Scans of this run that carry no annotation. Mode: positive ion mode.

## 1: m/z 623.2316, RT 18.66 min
605.2306:100 606.2401:42 545.2098:36 546.1920:14

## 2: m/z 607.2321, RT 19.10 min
579.2667:100 547.3417:87

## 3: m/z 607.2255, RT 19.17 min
547.2252:100 579.2704:77 548.2503:74 255.2088:57 578.9830:46 298.1106:45 542.2871:44

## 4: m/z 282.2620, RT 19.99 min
69.0697:100 83.0856:95 97.0997:55 71.0851:44 100.0758:44 97.0644:36 95.0868:31 93.0698:29 81.0686:28 114.0916:25 107.0849:25 111.0819:19 135.1166:19 86.0604:18

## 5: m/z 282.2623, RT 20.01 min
69.0692:100 83.0851:92 97.1026:69 97.0646:36 114.0911:35 81.0711:34 95.0860:33 71.0850:31 100.0746:31 135.1152:28 111.0804:27 93.0694:26 67.0529:24 111.1194:23

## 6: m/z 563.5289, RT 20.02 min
282.2777:100 283.2810:21 265.2519:21 114.0924:5

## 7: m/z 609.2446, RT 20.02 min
591.2571:100 550.2484:82 282.2728:77 592.2665:67 359.3185:55

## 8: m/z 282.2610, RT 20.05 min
83.0855:100 69.0699:66 97.1007:63 100.0754:37 81.0693:35 95.0867:31 86.0605:27 97.0637:27 114.0914:25 111.0793:22 71.0859:21 67.0537:21 135.1150:19 121.1008:19

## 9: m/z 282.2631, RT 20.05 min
69.0701:100 83.0848:93 97.1013:67 100.0771:40 95.0862:31 81.0683:30 71.0844:29 149.1316:28 121.1002:28 86.0591:27 97.0635:26 114.0915:25 135.1152:25 67.0533:23

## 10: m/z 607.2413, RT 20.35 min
607.2456:100 547.2452:7

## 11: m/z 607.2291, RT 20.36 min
547.2177:100 546.1460:81

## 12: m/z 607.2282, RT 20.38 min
547.2358:100

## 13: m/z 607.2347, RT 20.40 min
547.2203:100 548.2324:51 547.2988:35 278.2213:31

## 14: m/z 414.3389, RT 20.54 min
354.3359:100 62.0610:44 355.3362:19 355.3909:10 337.3081:7 88.0411:7 336.3604:7 139.1123:6 83.0822:6 356.3352:6 149.1922:5 69.0680:5 95.0895:5 121.1030:5

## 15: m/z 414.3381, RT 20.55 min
354.3367:100 62.0598:45 355.3394:25 97.1053:7 337.3087:7 81.0686:5 135.1220:5 336.3364:4 95.0893:4

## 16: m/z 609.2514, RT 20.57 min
591.2556:100 607.2491:43 592.2596:42 189.1712:25

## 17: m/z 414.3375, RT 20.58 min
354.3344:100 62.0594:48 355.3416:26 121.1019:7 97.1011:7 356.3420:6 337.3187:6 83.0845:6 338.3015:6 95.0845:6 275.2721:6 336.3261:4

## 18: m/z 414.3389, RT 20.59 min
354.3357:100 62.0596:48 355.3484:30 336.3254:8 337.3152:7 354.4393:6 135.1194:5 81.0719:5 121.1067:5 275.2704:5 95.0824:4 69.0737:4

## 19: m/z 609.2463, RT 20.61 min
591.2556:100 592.2601:41 531.2414:15 559.2306:10 577.2494:6 550.2511:5 593.2501:5

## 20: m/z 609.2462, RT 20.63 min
591.2584:100 592.2655:36 531.2344:15 559.2321:8 593.2675:7

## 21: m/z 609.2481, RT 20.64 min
591.2580:100 592.2610:38 531.2371:10 559.2330:10 593.2585:9

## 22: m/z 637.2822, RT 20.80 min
581.2459:100 582.2458:37 525.1661:16 583.2650:10 341.2822:8 393.0923:7

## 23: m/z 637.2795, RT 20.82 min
581.2402:100 582.2444:43 525.1793:23 393.0693:9 295.1180:8 577.2653:6 393.1192:6

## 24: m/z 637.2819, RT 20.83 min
581.2443:100 582.2729:28 525.1829:23 337.0609:7 581.3916:6 526.1975:6 589.3164:6 393.0999:5 480.7331:5

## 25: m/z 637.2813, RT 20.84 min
581.2397:100 582.2439:50 525.1770:16 583.2448:13 379.1787:7 545.2403:6

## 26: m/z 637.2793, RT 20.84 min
581.2391:100 582.2535:37 525.1766:12 393.0823:9 583.2659:7 533.3999:7

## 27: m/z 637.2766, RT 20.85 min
581.2438:100 582.2344:36 582.3370:22 525.1705:14 393.0648:12 635.4930:10 219.1793:9

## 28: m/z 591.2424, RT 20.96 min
531.2678:100 589.2525:90

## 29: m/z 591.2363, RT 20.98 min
589.2427:100 520.8010:95

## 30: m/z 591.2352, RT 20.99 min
591.2568:100 590.5034:3

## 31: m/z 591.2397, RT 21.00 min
581.9315:100 589.2351:91

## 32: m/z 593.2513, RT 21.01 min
591.2558:100 585.4724:6 533.2650:6

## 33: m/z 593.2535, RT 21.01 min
591.2584:100 534.2628:10 591.5009:5 533.2544:5

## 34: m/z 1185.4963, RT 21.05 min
593.2794:100 594.2822:33 595.2903:13 591.2706:5 593.4650:4

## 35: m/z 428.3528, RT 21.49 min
368.3530:100 62.0600:40 369.3546:32 351.3371:13 136.1384:7 370.3713:6 63.0635:5 289.2793:5 121.1022:5

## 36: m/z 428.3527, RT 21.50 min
368.3502:100 62.0606:50 369.3527:22 289.2902:9 370.3593:8 351.3315:6 95.0815:5 88.0420:4

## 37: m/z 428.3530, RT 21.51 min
368.3516:100 62.0602:46 369.3579:26 135.1166:9 97.0629:8 83.0814:6 149.1307:5 350.3483:5 351.3314:4

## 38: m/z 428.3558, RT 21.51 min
368.3504:100 62.0607:31 369.3524:22 121.1034:5 317.1651:5 107.0810:4 351.3313:4 109.1022:4

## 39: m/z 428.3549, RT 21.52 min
368.3512:100 62.0595:49 369.3557:35 351.3352:11 109.0982:10 289.2963:9 307.3040:8 121.1074:6 95.0830:6 83.0858:6 350.3909:6 111.1161:5

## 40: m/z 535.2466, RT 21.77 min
507.2690:100 207.0979:76

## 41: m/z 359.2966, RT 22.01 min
71.0850:100 95.0843:94 85.1008:87 81.0688:44 109.1016:40 83.0853:27 97.0999:24 123.1152:23 69.0699:23 267.2701:21 67.0542:20 341.2957:18 137.1315:15 57.0715:14

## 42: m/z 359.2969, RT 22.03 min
85.1003:100 71.0844:99 95.0849:91 109.1001:39 97.1016:39 81.0700:31 83.0870:29 69.0697:26 267.2667:23 123.1173:23 67.0557:18 111.1152:14 341.3065:14 285.2736:13

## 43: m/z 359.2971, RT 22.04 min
71.0851:100 95.0842:95 85.1007:64 81.0689:59 109.1009:53 97.1012:41 83.0848:39 341.3128:25 67.0546:23 69.0706:20 267.2631:18 111.1157:18 99.1146:17 123.1166:12

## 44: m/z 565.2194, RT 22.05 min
503.2442:100 521.2713:74 99.0707:47 507.2620:43 547.5520:41 105.0690:41

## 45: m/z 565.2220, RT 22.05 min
503.2390:100 521.2576:74 341.3070:56 507.2727:56 254.1441:45 388.7624:42 489.2477:41 387.8462:40 504.2350:40 133.1155:38 492.2065:38

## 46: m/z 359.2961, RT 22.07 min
85.1001:100 95.0851:93 71.0859:86 109.1010:58 97.1002:41 81.0689:40 83.0859:33 67.0537:32 267.2679:24 111.1173:23 69.0690:20 123.1153:19 137.1317:16 99.1156:13

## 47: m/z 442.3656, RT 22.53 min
382.3677:100 62.0604:31 383.3722:20 365.3507:5 83.0853:5

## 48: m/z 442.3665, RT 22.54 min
382.3639:100 62.0615:20 383.3705:18 365.3503:6

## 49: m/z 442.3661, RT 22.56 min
382.3651:100 383.3669:33 62.0598:28 121.0979:7 135.1160:6 95.0869:6 149.1304:5 365.3323:5 364.3440:4 303.3057:4

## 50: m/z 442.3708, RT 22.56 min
382.3673:100 62.0593:38 383.3737:31 83.0843:13 111.1172:9 365.3330:8 123.1129:7 321.3100:6 121.1010:6 364.3526:5 158.1396:5 365.4118:4

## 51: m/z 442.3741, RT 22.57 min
382.3651:100 383.3695:32 62.0612:19 81.0689:5 85.1114:5 135.1160:4 321.3426:4

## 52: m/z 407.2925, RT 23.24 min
179.1060:100 161.0917:20 133.1048:18 107.0864:18 135.1099:14 180.1032:12 93.0728:7 162.1020:7 229.2111:6

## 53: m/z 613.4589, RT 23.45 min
335.2591:100 337.2755:73 333.2329:61 259.2036:60 336.2561:60 121.1043:51 109.1022:48 596.4681:48 95.0870:46 261.2219:44 595.4678:43 557.4434:41 161.1359:38 123.1175:37

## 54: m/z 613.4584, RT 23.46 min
335.2525:100 261.2303:73 135.1172:70 259.1974:67 93.0693:66 337.2715:65 121.0982:54 333.2435:50 595.4957:50 163.1537:43 95.0842:41 151.1478:39 81.0718:38 475.3042:38

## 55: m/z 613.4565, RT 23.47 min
335.2583:100 261.2225:60 333.2281:44 336.2615:36 595.4654:30 107.0820:30 262.2236:30 337.2842:27 259.2088:26 149.1300:24 241.1810:22 95.0835:22 199.1265:21 297.2802:20

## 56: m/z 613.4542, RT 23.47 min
335.2598:100 95.0857:66 333.2411:65 595.4654:52 336.2662:46 123.1136:45 261.2549:44 334.2427:42 337.2844:41 109.0995:37 521.4312:36 277.2428:34 173.1354:32 107.0849:31

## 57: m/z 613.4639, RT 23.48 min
335.2542:100 333.2424:57 259.2057:57 261.2175:48 595.4861:47 336.2675:40 109.1023:38 335.3061:35 95.0861:32 337.2787:32 287.2271:27 596.5042:27 291.2008:25 596.4588:25

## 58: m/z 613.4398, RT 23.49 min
337.2704:100 595.4835:94 335.2715:87 333.2421:70 109.1006:43 243.2056:42 263.2245:42 259.2034:40 338.3003:37 334.2524:36 596.4594:30 187.1678:29 261.2237:29 107.0824:27

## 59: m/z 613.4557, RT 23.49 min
335.2564:100 489.3654:87 261.2263:72 595.4664:70 83.0837:61 337.2694:54 205.1840:50 163.1369:49 163.1746:46 147.1151:44 517.4262:44 259.2164:43 283.2268:43 333.2263:43

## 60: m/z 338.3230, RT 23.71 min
83.0850:100 69.0697:89 97.1006:78 111.0796:37 81.0686:36 95.0857:36 71.0837:32 85.1013:29 109.1007:29 128.1062:29 149.1290:26 114.0913:26 135.1184:26 100.0763:25

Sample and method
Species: Eremophila goodwinii
MS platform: micrOTOF-Q II
Material: leaf extract
Setting: eremean
Phylogenetic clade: h12
Data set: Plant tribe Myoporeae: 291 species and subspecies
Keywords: Eremophila, Scrophulariaceae, Myoporeae, diterpenoid, serrulatane, viscidane
MassIVE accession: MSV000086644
